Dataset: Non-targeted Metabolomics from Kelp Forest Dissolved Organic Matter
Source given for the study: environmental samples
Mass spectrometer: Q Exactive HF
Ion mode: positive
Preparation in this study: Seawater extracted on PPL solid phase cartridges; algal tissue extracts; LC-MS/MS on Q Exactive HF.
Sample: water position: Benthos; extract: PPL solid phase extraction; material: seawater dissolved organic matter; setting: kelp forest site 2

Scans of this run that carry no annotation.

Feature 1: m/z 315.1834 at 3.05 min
60.0451:8 74.0970:14 91.0548:7 93.0704:7 100.0761:17 105.0704:9 109.0652:7 119.0859:8 131.0860:8 133.1011:8 143.0857:8 145.1011:8 147.0806:7 157.1017:8 220.1685:10 241.1228:9 241.1619:9 261.1959:9 269.1191:7 279.2068:18 297.1761:13 315.1822:100

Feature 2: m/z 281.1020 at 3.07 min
107.0857:44 109.0649:46 119.0856:57 121.0649:44 131.0859:46 133.1008:37 147.0802:60 161.0961:82 165.0914:44 173.0964:47 175.0751:75 175.1115:44 189.0912:100 193.0855:48 203.1063:44 207.0999:39 217.0847:75 217.1215:53 221.0794:40 235.0936:63 236.1287:47 281.1054:79

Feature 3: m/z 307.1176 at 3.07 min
119.0856:43 143.0857:45 145.1010:53 147.0916:43 157.1014:44 159.0809:62 161.0962:39 171.1168:42 173.0963:86 187.0745:54 187.1115:63 191.1064:38 201.0906:88 215.1065:91 219.1023:38 229.0850:48 243.1024:66 247.1018:47 261.1158:82 261.1588:45 289.1147:88 289.1541:100

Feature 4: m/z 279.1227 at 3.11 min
105.0704:52 119.0859:51 131.0859:53 133.1012:53 135.0804:49 145.1011:74 159.0808:71 159.1169:48 161.0959:49 163.0756:54 173.0962:100 187.0748:51 187.1117:66 191.0697:50 191.1060:55 201.0912:57 205.0842:55 215.1058:86 219.0997:70 233.0790:56 233.1149:67 261.1178:63

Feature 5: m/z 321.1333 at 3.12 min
143.0859:52 145.1008:49 157.1008:65 159.0801:58 159.1163:43 161.0962:48 173.0959:73 185.0968:48 187.0756:63 187.1115:62 201.0906:62 211.1112:42 215.0700:49 215.1070:87 229.0852:70 229.1218:57 233.1301:100 257.1184:67 261.1195:45 275.0936:54 275.1333:79 303.1293:76

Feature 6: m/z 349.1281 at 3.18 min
74.0971:52 157.1010:72 159.0806:52 171.1167:60 173.0955:65 183.1171:50 187.0755:53 187.1124:63 197.0963:70 199.1114:52 201.0917:58 211.1120:50 215.1059:70 225.0910:55 229.1217:59 239.1069:59 243.1010:69 257.1177:73 285.1131:95 289.1116:57 303.1254:100 331.1239:93

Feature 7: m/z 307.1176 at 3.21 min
119.0854:41 131.0855:44 135.0808:40 143.0855:53 145.1012:60 147.0799:40 157.1014:50 159.0806:53 161.0960:40 173.0959:100 187.0748:59 187.1122:67 191.0699:40 199.1116:48 201.0906:99 215.0704:48 215.1065:99 219.1002:57 243.1022:80 247.0989:55 261.1146:93 289.1134:78

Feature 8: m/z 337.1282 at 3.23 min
145.1013:38 157.1012:44 159.0806:40 161.0958:44 171.1163:37 173.0956:48 175.1110:35 185.0958:47 187.1117:41 189.0908:50 199.1114:36 201.0907:39 203.1067:44 213.0909:45 227.1068:48 231.1005:59 245.1165:55 273.1150:65 277.1096:35 291.1290:64 319.1211:63 337.1328:100

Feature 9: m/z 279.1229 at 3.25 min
105.0703:56 119.0857:63 131.0857:50 145.1012:83 147.0806:54 159.0806:81 159.1170:58 161.0959:55 163.0754:61 173.0966:100 177.0913:63 187.0752:63 187.1118:82 189.0903:49 191.1060:65 205.0843:51 215.1072:83 219.1002:60 233.0781:52 233.1153:85 234.1128:58 261.1180:68

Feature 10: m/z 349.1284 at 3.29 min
74.0970:21 157.1010:29 159.0807:25 173.0962:24 183.1173:23 187.1115:27 197.0971:23 199.1113:25 201.0908:23 213.1275:21 215.1064:35 218.2749:23 229.1227:24 239.1078:22 243.1022:27 257.1179:35 285.1131:32 289.1096:23 303.1264:31 317.1937:37 331.1232:33 349.1324:100

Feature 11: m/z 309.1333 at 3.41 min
107.0858:56 109.0653:57 119.0856:67 131.0855:65 145.1009:65 147.0802:65 157.1011:72 159.0802:68 161.0963:92 173.0958:61 175.0750:82 175.1118:83 189.0908:100 199.1109:61 203.0702:59 203.1058:83 217.0853:84 217.1210:73 245.0814:66 245.1179:97 263.1260:64 291.1277:93

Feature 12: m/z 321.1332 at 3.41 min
143.0861:32 145.1008:37 157.1011:40 159.0804:35 159.1167:37 173.0962:60 185.0971:32 187.0752:43 187.1120:56 197.0966:34 201.0907:60 211.1121:32 215.1064:68 229.0847:42 229.1215:47 243.1017:38 257.1180:54 275.0923:35 275.1297:49 289.1544:46 303.1282:60 321.1368:100

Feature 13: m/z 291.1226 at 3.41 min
131.0858:52 143.0853:61 145.1015:69 147.0802:52 157.1014:89 159.0805:56 159.1169:48 161.0960:63 171.0802:57 171.1173:53 173.0958:72 175.1118:65 185.0957:88 189.0910:63 199.1118:99 203.1062:78 217.0840:63 217.1208:72 227.1058:65 231.1005:59 245.1194:100 273.1158:72

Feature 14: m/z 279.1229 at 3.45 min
105.0702:53 131.0858:53 145.1011:77 159.0804:71 159.1175:52 161.0964:57 163.0751:52 173.0961:100 177.0906:54 187.0758:54 187.1118:70 191.0692:45 191.1059:74 201.0908:49 205.0842:50 205.1204:48 215.1059:77 219.0999:55 233.0777:46 233.1180:93 261.0845:50 261.1172:59

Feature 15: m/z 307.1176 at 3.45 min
119.0858:43 135.0801:42 145.1012:69 147.0804:55 159.0807:69 159.1170:45 161.0964:45 163.0749:45 173.0961:89 175.0756:45 175.1118:42 187.0749:62 187.1118:74 201.0906:85 215.1061:100 219.1010:47 229.0858:43 233.1156:44 243.1017:80 247.0985:48 261.1148:78 289.1118:56

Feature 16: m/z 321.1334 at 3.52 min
109.0653:58 143.0855:56 145.1010:62 147.0806:55 157.1010:70 159.0803:78 159.1168:63 161.0960:53 173.0960:89 185.0955:54 187.1116:92 201.0907:85 215.1063:96 229.1217:90 233.0902:64 243.1024:55 257.0889:67 257.1179:100 261.0852:88 275.0977:77 275.1278:81 303.1268:78

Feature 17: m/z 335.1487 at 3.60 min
97.0655:41 125.0598:96 142.0865:100 143.0855:41 157.1010:52 159.0803:43 173.0961:62 185.0961:42 187.1121:43 199.1126:45 201.0907:57 215.1062:61 229.0858:48 229.1217:44 243.1024:51 243.1369:40 271.1327:53 289.1083:47 289.1455:39 299.0990:69 317.1022:46 317.1454:54

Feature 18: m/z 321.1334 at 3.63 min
143.0853:35 145.1010:47 157.1012:38 159.0804:43 159.1171:39 161.0963:43 171.1165:38 173.0963:67 182.0273:100 185.0957:34 187.0752:33 187.1117:45 189.0908:33 201.0903:47 211.1113:43 215.1056:56 229.0858:39 229.1219:75 243.1008:33 257.1180:63 275.1301:65 303.1272:59

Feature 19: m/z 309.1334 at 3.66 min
105.0703:52 119.0859:63 131.0861:53 133.1011:50 145.1013:62 147.0802:65 157.1012:66 159.0806:51 159.1168:54 161.0961:86 173.0959:66 175.0756:59 175.1118:74 189.0913:96 199.1116:51 203.1061:100 217.0850:71 217.1216:77 231.1003:59 245.1176:97 263.1304:65 291.1253:77

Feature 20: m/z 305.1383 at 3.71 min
143.0857:62 145.1013:58 157.1014:100 159.0812:55 159.1169:74 171.1168:81 173.0961:74 185.0962:99 187.1124:60 189.0921:63 199.1121:92 203.1064:76 213.0909:70 215.1061:55 217.0857:64 217.1218:55 231.1000:79 241.1220:79 245.1185:66 259.0986:61 259.1337:92 287.1324:69

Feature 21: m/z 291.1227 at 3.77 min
131.0854:48 143.0854:63 145.1012:54 157.1012:72 159.0806:58 159.1165:53 161.0961:47 171.1168:71 173.0965:62 175.0747:55 175.1119:51 185.0958:77 189.0906:49 199.1120:74 203.1068:86 213.0912:47 217.1217:71 227.1068:79 231.1001:57 245.1181:100 273.0827:49 273.1148:64

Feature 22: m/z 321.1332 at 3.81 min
119.0858:36 145.1015:42 151.0630:38 157.1012:39 159.0802:40 159.1171:38 173.0961:54 175.1120:41 185.0970:42 187.1116:71 189.0913:38 201.0909:56 215.1062:69 229.0854:47 229.1223:58 243.1019:37 257.1179:55 261.1132:38 275.1295:71 289.1173:38 303.1250:56 321.1364:100

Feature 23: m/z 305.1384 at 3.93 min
143.0858:45 145.1011:39 157.1014:62 159.0810:38 159.1170:38 171.0808:40 171.1176:45 173.0962:43 185.0963:57 189.0913:40 199.0762:35 199.1120:54 203.1073:36 213.0913:37 213.1274:45 231.1009:36 241.1222:44 245.1176:47 259.0970:40 259.1329:69 287.1301:51 305.1424:100

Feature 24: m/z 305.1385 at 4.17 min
143.0859:42 145.1012:47 157.1012:46 159.0806:37 159.1168:35 171.1167:53 173.0968:46 185.0961:51 189.0911:38 199.1115:66 203.1066:38 213.0906:34 213.1269:55 217.0857:37 217.1222:49 231.1001:37 241.1225:53 245.1181:44 259.0995:37 259.1335:78 287.1290:46 305.1412:100

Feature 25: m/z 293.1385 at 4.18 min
131.0857:50 145.1011:54 157.1013:41 159.0808:53 159.1166:51 161.0967:42 173.0959:72 187.0753:43 187.1119:75 191.1063:39 201.0910:49 201.1270:53 205.1211:37 215.1069:43 229.1228:67 230.1174:62 233.1160:49 247.0987:49 247.1334:68 275.1295:60 276.1228:37 293.1414:100

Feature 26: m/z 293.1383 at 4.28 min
105.0703:32 119.0859:34 131.0859:37 133.1017:34 145.1010:43 159.0805:46 159.1168:61 161.0962:32 173.0959:66 187.0754:35 187.1117:65 191.1063:33 201.0914:58 201.1271:43 205.1210:33 215.1054:33 229.1221:61 233.1163:51 247.0969:32 247.1351:55 275.1341:68 293.1424:100

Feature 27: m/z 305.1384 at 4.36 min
119.0857:33 143.0854:35 145.1014:33 147.0806:30 157.1015:52 159.1169:34 171.1169:59 173.0966:32 185.0963:49 185.1326:33 199.1117:49 203.1058:37 213.0911:36 213.1272:47 217.1225:37 227.1063:31 231.1010:39 241.1223:48 245.1180:41 259.1329:56 287.1292:42 305.1418:100

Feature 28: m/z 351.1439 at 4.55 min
109.0649:38 145.1012:34 157.1013:42 161.0964:35 171.1168:46 173.0964:36 173.1323:34 185.0963:37 189.0911:34 199.1121:46 203.1062:45 213.1271:43 227.1072:40 231.1003:35 241.1223:46 245.1175:44 259.1326:57 269.1176:34 287.1282:62 305.1387:58 333.1336:48 351.1423:100

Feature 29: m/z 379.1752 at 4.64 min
74.0970:91 135.0805:80 157.1013:78 159.0807:78 159.1169:72 173.0963:70 199.1120:95 213.0921:77 215.1064:78 227.1068:87 241.1217:92 255.1022:71 259.1325:68 269.1174:87 273.1127:76 287.1286:100 297.1493:70 315.1241:95 315.1570:95 333.1299:68 361.1209:83 361.1735:80

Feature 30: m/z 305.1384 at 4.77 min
122.0604:86 143.0855:42 145.1015:43 157.1013:62 159.0803:35 159.1167:42 161.0964:35 171.1166:63 173.0968:36 185.0961:49 185.1325:45 189.0911:38 199.1119:67 203.1061:36 213.1270:46 217.1213:55 231.1007:43 241.1216:49 245.1194:54 259.1329:70 287.1278:44 305.1418:100

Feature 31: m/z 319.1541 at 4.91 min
107.0859:40 119.0861:36 145.1012:45 147.0805:44 157.1009:45 159.1174:35 171.0805:35 171.1168:52 173.0966:40 185.0967:52 199.1115:54 213.1279:48 227.1064:40 227.1428:40 231.1009:38 231.1373:38 245.1175:36 255.1374:53 259.1331:45 273.1485:62 301.1429:54 319.1531:100

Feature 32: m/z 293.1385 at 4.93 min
70.0658:85 107.0861:34 119.0857:36 133.1016:43 145.1015:57 159.0807:45 159.1171:75 163.0758:33 173.0959:72 177.0914:35 187.1116:80 191.1067:46 201.0920:35 201.1274:53 205.1223:43 215.1066:52 219.1371:38 229.1224:73 233.1161:42 247.1331:77 275.1285:47 293.1396:100

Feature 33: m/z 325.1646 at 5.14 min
81.0702:17 107.0862:24 109.0652:19 119.0857:15 135.0803:16 145.1010:15 151.0753:15 157.1015:15 159.0804:19 159.1167:16 161.0967:23 173.0966:25 175.1115:19 177.0914:19 187.0750:16 187.1122:21 191.1062:20 219.1009:26 229.1223:15 247.0968:14 299.1224:18 325.1633:100

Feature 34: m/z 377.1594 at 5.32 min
107.0857:32 119.0857:28 135.0803:29 145.1017:29 157.1013:35 159.0802:28 171.1170:28 173.0959:33 187.1115:29 211.1119:35 225.1287:29 229.1220:30 253.1221:42 257.1165:29 271.1325:38 285.1480:34 295.1347:29 313.1431:40 317.1383:28 331.1531:39 359.1467:43 377.1579:100

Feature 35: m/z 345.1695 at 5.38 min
93.0701:53 119.0855:47 161.0961:48 169.1010:64 171.1167:48 173.0959:50 183.1173:53 197.0960:60 197.1326:54 199.1115:45 211.1124:66 225.1270:62 239.1419:47 253.1219:48 281.1527:100 285.1151:47 285.1488:64 299.1286:61 299.1638:91 309.1482:50 313.1163:57 327.1588:84

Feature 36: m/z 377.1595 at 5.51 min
83.0499:28 93.0705:26 107.0864:28 109.0651:30 119.0852:28 123.0809:27 157.1015:25 171.1168:26 173.0962:35 185.0962:28 211.1118:27 225.1268:36 239.1085:30 243.1383:33 253.1218:27 257.1179:26 267.1380:25 271.1329:35 313.1430:34 331.1541:39 359.1470:27 377.1567:100

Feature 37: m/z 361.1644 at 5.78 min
83.0496:23 95.0856:23 107.0856:24 109.0651:22 119.0856:26 157.1010:24 161.0961:23 171.1170:28 173.0969:27 195.1169:22 199.1115:23 227.1063:23 227.1435:30 241.1218:27 255.1374:35 269.1529:37 283.1325:29 297.1481:35 301.1422:26 315.1587:39 343.1533:37 361.1628:100

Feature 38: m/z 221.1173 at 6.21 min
93.0703:21 105.0703:41 107.0858:21 119.0858:54 121.1016:17 133.1014:56 135.0805:20 137.0600:19 147.0803:28 147.1170:38 157.1012:19 161.0964:64 161.1326:41 165.0913:17 175.0754:24 175.1120:61 175.1481:35 179.1065:21 193.0863:19 193.1226:17 203.1073:33 221.1154:100

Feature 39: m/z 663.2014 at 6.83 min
74.0972:7 107.0856:7 131.0714:7 303.3326:7 434.3998:6 473.1561:8 517.1422:55 589.2601:6 590.1715:8 645.1799:10 663.1988:100

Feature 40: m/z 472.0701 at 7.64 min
57.0705:5 74.0970:62 78.0244:4 203.8280:3 259.2199:3 405.0633:52 431.0447:5 449.0540:100 461.9597:3 472.0689:9

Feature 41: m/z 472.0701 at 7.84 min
57.0706:10 59.8930:4 73.0352:3 74.0971:74 109.1013:5 195.1372:4 222.1618:4 222.1846:6 390.0389:7 405.0635:67 405.1621:5 431.0440:8 449.0539:100 459.3975:4 472.0699:10

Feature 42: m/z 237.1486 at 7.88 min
55.9353:11 81.0707:10 93.0704:12 107.0860:15 111.0808:100 119.0860:10 121.0652:15 121.1014:20 133.1014:12 135.0804:20 135.1172:14 145.1014:11 149.0962:14 149.1327:10 159.1172:16 163.1119:11 177.1275:24 183.9125:11 191.1427:23 213.9226:17 219.1387:19 237.1474:52

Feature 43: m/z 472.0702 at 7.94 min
74.0971:78 76.0488:4 83.0569:4 107.0861:4 108.0488:4 221.9527:5 303.3352:5 330.4052:4 405.0643:72 431.0447:6 449.0535:100 472.0694:9

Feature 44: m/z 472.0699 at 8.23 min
57.0706:8 58.9570:4 74.0970:65 265.0017:4 303.3346:6 390.0399:4 405.0641:61 431.0435:5 449.0545:100 472.0696:10

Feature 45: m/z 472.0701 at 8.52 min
57.0704:5 74.0970:56 221.2260:4 223.1408:5 308.7809:4 405.0638:53 428.9510:4 431.0420:8 449.0540:100 453.9750:4 472.0695:7

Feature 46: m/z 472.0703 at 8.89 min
57.0707:5 74.0971:60 102.9608:5 310.3603:5 405.0636:69 431.0456:6 448.9900:8 449.0541:100 472.0672:11

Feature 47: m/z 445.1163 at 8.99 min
66.0515:1 74.0970:13 95.0852:2 135.1163:2 143.0868:2 203.1051:2 367.0766:2 402.0644:2 409.2826:2 415.0701:9 422.0642:4 429.0847:4 430.0932:12 445.1162:100

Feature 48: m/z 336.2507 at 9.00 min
52.0388:2 74.0969:7 185.9501:2 194.1149:16 208.1307:37 219.7608:3 219.7847:6 289.2299:2 303.3308:3 336.2509:100

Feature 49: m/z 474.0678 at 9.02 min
57.0706:5 74.0970:61 76.0252:4 134.0138:5 218.2250:11 298.1979:5 303.3313:5 407.0623:65 433.0422:8 451.0506:100 474.0685:7

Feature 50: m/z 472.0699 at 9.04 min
74.0971:64 95.0853:5 218.9260:13 303.3149:6 405.0629:55 448.9893:8 449.0537:100 472.0706:8

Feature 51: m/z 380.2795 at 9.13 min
57.0707:17 74.0970:100 303.3324:10 329.2303:5

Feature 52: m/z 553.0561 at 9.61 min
69.9649:3 74.0972:12 91.0758:2 179.8958:3 217.7906:9 234.7485:2 303.3091:3 471.8775:3 523.0061:9 537.0247:10 538.0319:11 553.0543:100

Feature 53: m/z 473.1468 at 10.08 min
74.0971:8 406.0674:3 409.1750:100 450.2015:2 473.1466:98

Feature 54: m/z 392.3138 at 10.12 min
74.0971:9 98.0751:1 250.1776:11 264.1933:27 392.3140:100

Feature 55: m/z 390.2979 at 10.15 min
74.0971:20 206.2619:3 216.9534:4 216.9784:23 303.3378:6 390.2992:100

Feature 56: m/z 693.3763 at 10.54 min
65.0279:4 74.0968:12 78.9057:4 111.0422:6 127.0364:12 142.0601:6 155.0676:13 171.0633:11 183.8894:5 197.7867:4 298.9582:4 303.3319:12 693.3737:100

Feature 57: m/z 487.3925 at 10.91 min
57.0707:11 74.0970:100 353.8969:4 421.1975:3

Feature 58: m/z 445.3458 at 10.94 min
57.0706:7 74.0971:100 216.9320:41 287.2483:5 303.3088:8 303.3448:13 423.1181:6

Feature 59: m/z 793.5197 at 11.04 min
57.0707:3 74.0970:53 113.9111:3 218.8459:11 303.3224:4 305.0970:4 335.1195:5 335.1650:100 353.1749:9 376.1929:10

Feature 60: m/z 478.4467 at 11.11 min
57.0706:10 74.0970:100 110.8472:6 216.9202:43 247.1628:6 275.7469:6 303.3041:6 303.3401:13
